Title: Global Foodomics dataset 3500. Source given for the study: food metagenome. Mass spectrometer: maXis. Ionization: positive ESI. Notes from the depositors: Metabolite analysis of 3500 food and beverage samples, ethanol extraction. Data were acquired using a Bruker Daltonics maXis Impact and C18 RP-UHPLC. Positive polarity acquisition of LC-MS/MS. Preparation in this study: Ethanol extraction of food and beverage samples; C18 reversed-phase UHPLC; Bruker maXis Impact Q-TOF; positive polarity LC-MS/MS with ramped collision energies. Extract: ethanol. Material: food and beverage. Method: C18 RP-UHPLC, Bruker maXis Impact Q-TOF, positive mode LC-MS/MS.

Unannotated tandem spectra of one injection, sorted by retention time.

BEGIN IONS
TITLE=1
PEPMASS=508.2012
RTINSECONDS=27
167.089 12
166.086 100
149.059 7
121.083 8
120.081 85
END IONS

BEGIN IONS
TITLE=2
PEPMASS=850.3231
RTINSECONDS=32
508.203 7
167.089 11
166.086 100
120.080 15
END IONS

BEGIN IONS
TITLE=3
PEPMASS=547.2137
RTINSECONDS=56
206.098 4
205.097 31
189.073 14
188.070 100
159.091 5
146.061 12
END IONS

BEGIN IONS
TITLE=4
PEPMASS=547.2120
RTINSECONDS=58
365.089 6
205.095 42
189.074 16
188.071 100
146.060 13
144.081 4
136.060 4
END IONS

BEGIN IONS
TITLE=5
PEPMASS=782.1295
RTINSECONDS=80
623.035 5
622.029 22
162.112 5
161.107 20
145.082 8
144.081 100
END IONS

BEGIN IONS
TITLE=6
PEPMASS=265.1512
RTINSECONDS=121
178.058 9
177.055 99
149.057 27
146.032 12
145.028 100
123.044 13
117.032 22
105.069 5
END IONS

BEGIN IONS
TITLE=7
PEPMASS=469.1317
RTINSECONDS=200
469.134 100
337.089 5
317.085 26
175.038 6
END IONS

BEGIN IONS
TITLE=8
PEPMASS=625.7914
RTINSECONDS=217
624.032 17
623.033 100
622.027 53
617.791 5
617.289 12
616.786 15
592.385 5
541.007 7
540.005 11
536.262 4
535.762 9
477.995 4
145.049 5
END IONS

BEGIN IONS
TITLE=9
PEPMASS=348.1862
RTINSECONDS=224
303.048 8
294.188 8
293.186 28
223.116 10
222.112 77
165.053 10
137.062 5
129.137 8
124.047 9
123.044 100
END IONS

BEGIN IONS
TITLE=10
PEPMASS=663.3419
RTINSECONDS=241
623.029 10
622.030 100
535.262 6
527.754 5
410.216 7
342.164 8
163.043 9
116.071 13
86.095 12
END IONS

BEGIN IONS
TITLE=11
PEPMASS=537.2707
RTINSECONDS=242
529.269 7
528.767 23
528.266 56
527.764 100
415.340 11
414.337 34
145.050 9
127.039 4
112.076 12
END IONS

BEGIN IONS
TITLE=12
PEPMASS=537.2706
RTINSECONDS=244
529.268 6
528.767 22
528.265 59
527.763 100
415.341 9
414.337 31
145.050 8
112.075 6
97.028 5
END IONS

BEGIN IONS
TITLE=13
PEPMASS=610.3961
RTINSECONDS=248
610.396 30
608.382 6
594.392 11
593.387 40
592.385 100
436.277 5
435.276 15
256.209 4
255.212 26
161.132 4
END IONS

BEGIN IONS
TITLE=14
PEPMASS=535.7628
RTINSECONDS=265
528.769 14
528.265 43
527.763 100
527.258 8
526.752 7
457.707 5
457.201 10
415.340 9
414.337 22
255.216 6
164.107 5
161.135 5
145.047 8
140.105 16
133.044 5
127.040 6
115.039 4
97.031 5
END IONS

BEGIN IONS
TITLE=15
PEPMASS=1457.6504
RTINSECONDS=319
1457.646 100
1452.310 4
1451.982 7
1451.622 6
1451.327 10
1420.290 3
1419.984 5
1419.639 8
1419.283 12
1418.955 9
1418.643 8
1418.297 5
1413.303 3
1409.978 5
1409.663 3
1381.920 6
1381.273 8
1380.908 4
1375.905 3
1374.940 4
1343.550 3
367.235 4
328.220 4
297.158 4
272.161 8
254.151 5
244.092 5
230.156 3
229.153 22
216.094 3
215.137 3
187.147 3
171.114 7
143.119 9
116.072 17
86.097 12
END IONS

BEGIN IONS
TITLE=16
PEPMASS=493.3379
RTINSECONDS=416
313.274 16
239.239 10
185.075 4
184.073 100
124.999 7
END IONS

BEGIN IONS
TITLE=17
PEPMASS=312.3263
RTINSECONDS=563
312.326 100
88.076 17
END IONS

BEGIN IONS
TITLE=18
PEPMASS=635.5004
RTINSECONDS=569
635.501 100
365.106 3
194.131 2
END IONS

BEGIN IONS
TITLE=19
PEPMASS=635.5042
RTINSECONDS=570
635.501 100
365.099 3
END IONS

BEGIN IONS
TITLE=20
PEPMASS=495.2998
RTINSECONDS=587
495.576 5
495.302 100
494.567 14
END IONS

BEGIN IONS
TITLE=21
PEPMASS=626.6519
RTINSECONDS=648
625.035 9
624.033 76
623.033 100
622.032 6
559.024 5
542.015 5
541.010 16
540.003 4
478.986 4
END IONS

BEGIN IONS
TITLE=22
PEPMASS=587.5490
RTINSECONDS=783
587.549 100
203.050 1
END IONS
